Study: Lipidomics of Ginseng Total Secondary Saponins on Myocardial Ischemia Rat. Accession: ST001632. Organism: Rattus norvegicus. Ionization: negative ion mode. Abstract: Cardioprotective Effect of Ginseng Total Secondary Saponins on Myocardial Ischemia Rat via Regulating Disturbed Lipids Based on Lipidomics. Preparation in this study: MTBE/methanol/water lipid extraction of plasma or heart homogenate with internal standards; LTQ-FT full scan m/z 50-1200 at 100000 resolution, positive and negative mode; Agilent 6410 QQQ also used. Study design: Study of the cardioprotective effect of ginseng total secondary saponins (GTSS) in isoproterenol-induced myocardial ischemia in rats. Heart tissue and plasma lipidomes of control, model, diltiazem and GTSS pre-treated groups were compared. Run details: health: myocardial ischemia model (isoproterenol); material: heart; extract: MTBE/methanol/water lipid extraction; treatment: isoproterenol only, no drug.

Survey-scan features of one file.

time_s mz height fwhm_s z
528 904.576 2.5e3 13 -
529 437.268 9.1e3 9 1
529 580.363 5.4e3 10 -
529 622.313 3.1e3 5 -
531 475.284 6.8e3 7 -
531 805.410 1.7e3 16 -
534 772.325 3.9e3 5 -
534 508.342 3.3e3 5 -
535 1091.730 8.2e3 5 -
535 585.353 6.2e3 4 -
535 705.341 4.1e3 5 -
536 568.441 7.3e2 8 -
537 528.310 3.6e3 10 -
537 716.473 1.9e3 7 -
538 579.292 1.1e4 7 -
538 554.326 1.1e4 5 1
538 618.378 5.3e3 7 -
538 524.279 3.5e3 22 -
538 585.341 2.4e3 5 -
538 950.674 2.4e3 10 -
538 647.279 2.2e3 8 -
538 599.320 1.8e3 7 -
538 662.279 1.7e3 9 -
538 492.310 1.6e3 10 -
539 742.499 1.9e3 11 -
539 788.536 1.6e3 7 -
540 616.284 1.2e4 5 1
540 435.288 7.0e3 8 -
540 916.607 6.1e3 4 -
540 983.610 6.0e3 4 -
540 684.271 5.7e3 5 -
540 992.622 5.4e3 4 1
540 1034.671 2.6e3 8 -
540 587.239 2.6e3 19 -
540 565.287 2.4e3 4 -
540 992.594 1.6e3 7 -
543 500.279 3.3e3 15 -
543 603.270 3.2e3 40 -
543 949.672 3.1e3 17 -
544 530.326 1.0e4 5 -
544 958.653 4.2e3 11 -
544 824.511 2.4e3 5 -
544 1053.692 2.0e3 6 -
545 772.324 1.3e4 6 1
545 946.639 6.3e3 6 1
545 840.312 3.7e3 8 -
545 807.521 2.9e3 4 -
545 612.369 2.4e3 7 -
546 626.320 8.0e3 7 -
546 652.323 6.0e3 7 -
546 653.339 5.2e3 7 -
546 721.327 3.3e3 5 -
546 612.352 1.2e3 5 -
547 558.333 1.3e4 6 1
547 594.377 1.1e4 7 1
547 922.640 1.1e4 5 1
547 569.375 8.2e3 8 -
547 644.392 3.9e3 5 -
547 453.267 3.3e3 11 -
547 612.388 2.9e3 5 -
547 568.113 2.7e3 4 2
547 582.378 2.5e3 4 -
547 568.026 2.2e3 6 -
547 568.656 2.0e3 5 -
547 568.644 1.9e3 4 3
547 508.329 1.9e3 5 -
547 568.125 1.7e3 5 2
547 568.751 1.6e3 4 -
548 783.519 6.7e3 5 1
548 698.320 6.5e3 7 -
548 716.503 4.6e3 5 -
548 453.303 4.1e3 7 -
548 1081.699 3.2e3 5 -
548 1092.648 2.5e3 3 -
548 568.663 2.1e3 5 -
548 568.651 2.1e3 4 -
548 569.255 2.0e3 6 -
548 567.947 2.0e3 4 -
548 568.087 1.9e3 4 -
548 568.689 1.9e3 4 -
548 568.098 1.8e3 4 -
548 568.063 1.8e3 5 -
548 568.107 1.6e3 5 -
548 568.669 1.5e3 5 -
548 568.730 1.5e3 4 -
548 569.217 1.3e3 4 -
548 567.784 1.3e3 4 -
549 568.138 2.3e3 5 3
549 568.777 1.3e3 5 2
549 568.035 1.3e3 4 -
550 974.646 9.2e3 4 -
550 960.631 7.2e3 4 -
550 568.755 1.4e3 5 -
551 834.585 7.8e3 5 -
551 501.836 7.0e3 5 -
551 636.308 1.4e3 7 -
552 505.254 5.7e3 6 -
552 1004.613 2.7e3 8 -
553 556.340 1.1e4 4 -
553 565.286 6.6e3 6 -
554 684.270 5.0e3 6 -
555 966.659 7.7e3 13 -
555 437.267 5.4e3 5 -
556 482.316 1.3e4 4 -
556 466.299 1.3e4 4 2
556 481.330 1.9e3 5 -
557 495.289 9.5e3 9 -
557 1129.786 5.4e3 6 1
558 990.603 8.7e3 6 -
558 535.244 3.9e3 7 -
559 1000.660 8.7e3 6 1
559 536.260 8.3e3 8 -
559 911.557 6.6e3 6 -
559 1053.544 6.4e3 6 -
559 967.663 4.3e3 10 -
559 975.592 4.3e3 5 -
560 1061.530 5.3e3 7 -
560 903.544 5.1e3 4 1
562 655.244 8.4e3 10 -
562 1008.630 6.7e3 4 -
562 509.241 4.5e3 6 -
562 569.307 3.1e3 20 -
562 581.240 3.1e3 6 -
562 564.331 2.5e3 48 -
562 478.294 1.9e3 5 -
563 519.262 1.0e4 6 -
563 958.615 8.8e3 6 1
564 574.313 5.1e3 7 -
564 939.641 4.2e3 10 -
564 723.233 3.7e3 9 -
564 791.490 2.6e3 8 -
564 540.331 2.1e3 19 -
567 805.409 2.3e3 14 -
568 554.383 1.1e4 5 -
568 473.283 9.0e3 5 -
568 527.315 5.9e3 5 -
568 661.276 5.1e3 67 1
568 566.347 2.1e3 17 -
570 545.287 4.2e3 7 -
570 654.363 3.9e3 5 -
570 777.416 2.4e3 4 -
571 477.299 8.0e3 7 1
571 730.408 5.2e3 5 -
572 717.548 5.3e3 9 1
573 741.548 2.9e3 4 -
573 838.594 2.2e3 28 -
573 715.531 1.5e3 9 -
574 735.519 1.3e4 5 1
574 466.331 1.2e4 7 -
574 752.510 1.1e4 5 1
574 534.318 5.3e3 5 -
574 997.812 4.4e3 4 -
574 738.538 3.6e3 7 -
575 739.534 7.3e3 8 1
575 691.532 6.1e3 9 1
575 429.267 5.6e3 7 -
575 427.287 4.0e3 5 -
575 734.524 3.7e3 5 -
575 803.507 3.1e3 7 -
575 564.345 3.0e3 4 -
575 588.331 2.9e3 15 -
575 950.675 2.3e3 13 -
575 691.224 1.8e3 8 -
576 811.536 4.0e3 5 -
576 668.378 3.6e3 4 -
576 716.474 3.4e3 11 -
576 650.365 3.3e3 7 -
578 532.341 4.1e3 3 -
578 810.540 3.3e3 7 -
580 693.548 1.3e4 12 1
580 692.552 3.6e3 11 -
580 471.252 1.2e3 17 -
582 562.314 6.4e3 5 -
582 568.266 1.3e3 9 -
583 662.280 1.5e3 10 -
584 437.304 5.7e3 5 -
584 603.271 3.0e3 11 -
584 967.667 1.8e3 14 -
584 624.241 1.7e3 23 -
585 717.548 3.1e3 11 -
585 587.240 2.3e3 7 -
586 465.299 1.4e4 7 1
586 949.673 3.9e3 35 -
586 862.572 3.8e3 8 -
586 500.279 3.3e3 38 -
586 505.292 2.8e3 7 -
586 828.570 1.7e3 11 -
587 786.555 5.7e3 4 -
587 623.237 5.0e3 39 -
587 855.539 4.5e3 7 -
587 533.287 3.7e3 7 -
587 720.546 2.0e3 5 -
587 826.540 9.3e2 4 -
589 455.283 1.2e4 10 -
589 453.303 7.0e3 7 -
589 803.545 5.3e3 4 -
589 455.319 5.2e3 5 -
589 829.559 2.6e3 12 -
589 806.582 2.4e3 5 -
589 509.289 2.0e3 12 -
590 791.566 6.0e3 8 1
590 768.583 3.4e3 4 -
590 807.577 3.4e3 12 -
591 863.568 4.0e3 9 -
591 790.570 2.9e3 5 -
591 950.676 2.5e3 9 -
591 718.549 1.2e3 11 -
592 713.517 2.5e3 8 -
592 742.499 2.0e3 19 -
592 836.568 1.4e3 8 -
593 791.491 1.7e3 11 -
594 728.392 5.4e3 5 -
597 610.374 5.8e3 5 -
597 712.440 3.4e3 4 -
597 696.409 2.4e3 9 -
599 740.472 2.5e3 9 -
601 712.397 9.4e3 5 1
602 681.297 4.3e3 5 -
603 664.381 3.1e3 7 -
603 587.240 2.0e3 7 -
604 624.389 2.3e3 7 -
604 500.279 2.3e3 14 -
605 652.420 2.6e3 7 -
605 540.331 1.1e3 9 -
608 508.341 9.0e3 8 -
608 622.410 3.4e3 4 -
608 576.329 3.2e3 8 -
610 479.315 3.0e3 5 -
610 904.573 1.4e3 5 -
611 805.410 1.7e3 12 -
613 774.398 2.8e3 4 -
613 742.500 1.8e3 13 -
614 534.357 4.9e3 5 -
614 601.279 1.1e3 4 -
615 465.305 1.1e4 7 1
615 950.677 1.9e3 26 -
616 601.246 8.4e2 12 -
618 775.393 1.2e4 5 -
618 826.391 9.0e3 5 -
618 748.374 7.1e3 4 1
618 790.430 4.3e3 5 1
619 730.408 5.9e3 9 1
619 780.400 3.2e3 5 -
620 844.402 1.3e4 5 1
620 766.385 1.1e4 8 1
620 793.403 5.6e3 7 1
620 815.425 2.4e3 4 -
621 724.441 3.1e3 4 -
622 691.224 1.7e3 15 -
625 774.434 8.3e3 5 1
625 791.490 4.2e3 8 -
625 728.428 4.0e3 4 -
626 808.572 1.2e4 3 -
626 939.644 6.2e3 7 1
626 966.663 4.8e3 7 1
626 526.324 2.3e3 5 -
627 867.599 8.6e3 4 -
627 866.603 8.0e3 4 -
627 456.302 6.6e3 4 -
627 527.321 5.9e3 5 -
627 791.583 4.4e3 7 -
627 610.409 3.6e3 5 -
627 805.409 2.2e3 7 -
630 536.342 1.2e4 7 1
630 524.277 5.7e3 9 -
630 842.326 5.5e3 3 -
630 773.396 4.3e3 4 1
630 838.595 2.5e3 32 -
633 760.381 3.9e3 8 -
634 744.110 4.7e3 4 -
634 749.612 4.3e3 4 -
634 743.959 3.4e3 4 -
634 743.819 2.4e3 5 -
634 743.896 1.7e3 5 -
635 980.676 1.2e4 4 1
635 744.638 1.0e4 4 1
635 744.652 1.0e4 4 2
635 744.726 9.2e3 4 2
635 744.177 8.2e3 4 2
635 744.712 8.2e3 4 2
635 992.602 8.1e3 6 1
635 745.268 7.8e3 4 -
635 744.705 7.8e3 5 2
635 744.137 7.3e3 4 2
635 744.766 7.3e3 4 3
635 744.157 7.3e3 4 2
635 744.759 7.2e3 4 3
635 744.171 7.2e3 5 2
635 744.739 7.2e3 4 3
635 744.150 7.1e3 4 2
635 744.752 7.0e3 4 3
635 744.792 7.0e3 4 3
635 744.184 6.9e3 4 2
635 745.216 6.9e3 4 3
635 744.746 6.7e3 5 3
635 744.819 6.7e3 4 3
635 744.164 6.7e3 4 2
635 744.806 6.6e3 4 2
635 744.732 6.5e3 4 3
635 744.718 6.5e3 4 3
635 744.772 6.5e3 4 3
635 744.846 6.5e3 4 3
635 744.117 6.5e3 4 -
635 744.779 6.5e3 4 3
635 745.027 6.3e3 4 2
635 745.067 6.1e3 4 2
635 744.866 6.0e3 4 3
635 744.826 6.0e3 4 3
635 744.987 5.9e3 4 3
635 744.786 5.9e3 4 3
635 744.124 5.8e3 5 -
635 744.104 5.8e3 4 -
635 744.832 5.8e3 4 3
635 744.130 5.7e3 4 -
635 744.813 5.7e3 4 3
635 744.097 5.6e3 4 -
635 745.196 5.6e3 4 3
635 744.144 5.5e3 4 -
635 744.859 5.5e3 4 3
635 744.853 5.4e3 4 3
635 744.799 5.4e3 5 3
635 745.014 5.4e3 4 -
635 745.583 5.3e3 4 -
635 744.873 5.3e3 4 3
635 744.028 5.3e3 5 -
635 744.047 5.3e3 4 -
635 744.839 5.3e3 4 3
635 744.085 5.2e3 4 -
635 745.007 5.2e3 4 -
635 745.040 5.1e3 4 2
635 745.047 5.1e3 6 2
635 744.077 5.0e3 5 -
635 744.980 4.8e3 4 3
635 745.108 4.7e3 4 2
635 744.090 4.6e3 3 -
635 745.000 4.6e3 4 -
635 744.993 4.5e3 4 -
635 744.034 4.4e3 4 -
635 745.033 4.3e3 4 -
635 743.982 4.3e3 5 -
635 744.054 4.3e3 4 -
635 921.493 4.3e3 10 -
635 744.062 4.2e3 4 -
635 744.041 4.0e3 4 -
635 743.855 3.9e3 4 3
635 744.008 3.7e3 4 -
635 743.879 3.7e3 4 3
635 745.019 3.7e3 5 -
635 743.988 3.6e3 4 -
635 743.912 3.5e3 4 -
635 743.932 3.5e3 5 -
635 744.001 3.2e3 4 -
635 743.919 3.0e3 5 -
635 743.731 3.0e3 4 3
635 743.953 2.8e3 4 -
635 743.608 2.4e3 4 3
635 746.115 2.4e3 7 3
635 743.690 2.2e3 5 -
635 757.398 2.0e3 5 -
635 746.262 1.8e3 6 -
635 743.784 1.6e3 4 -
636 555.311 1.0e4 4 -
637 813.415 8.9e3 8 -
642 661.276 3.4e3 30 -
643 897.490 1.2e4 7 1
643 971.507 9.3e3 9 1
643 719.563 5.1e3 4 -
643 623.237 3.0e3 8 -
644 790.429 7.1e3 5 1
644 791.490 7.1e3 8 1
644 838.594 4.0e3 9 -
644 603.271 3.0e3 5 -
644 453.303 2.1e3 4 -
644 728.427 1.7e3 4 -
644 451.284 1.4e3 4 -
645 939.642 1.1e4 9 1
645 966.662 9.1e3 10 1
645 758.438 8.6e3 8 -
645 712.433 5.8e3 5 -
645 904.575 4.9e3 8 1
645 762.514 3.2e3 9 -
645 600.389 2.8e3 4 -
645 836.566 2.2e3 12 -
645 413.279 2.0e3 4 -
649 947.510 6.4e3 11 1
649 1149.454 3.0e3 7 -
649 931.491 2.2e3 10 -
649 923.249 1.5e3 11 3
649 462.262 1.5e3 7 -
649 923.272 1.2e3 12 3
651 1081.466 5.5e3 9 1
651 472.744 3.0e3 9 -
651 1003.448 2.6e3 12 -
651 736.480 2.4e3 21 -
651 923.708 1.5e3 4 -
651 806.415 1.4e3 13 -
651 923.776 1.2e3 8 2
651 923.760 1.2e3 11 -
651 923.228 1.2e3 8 2
652 923.799 1.3e3 5 -
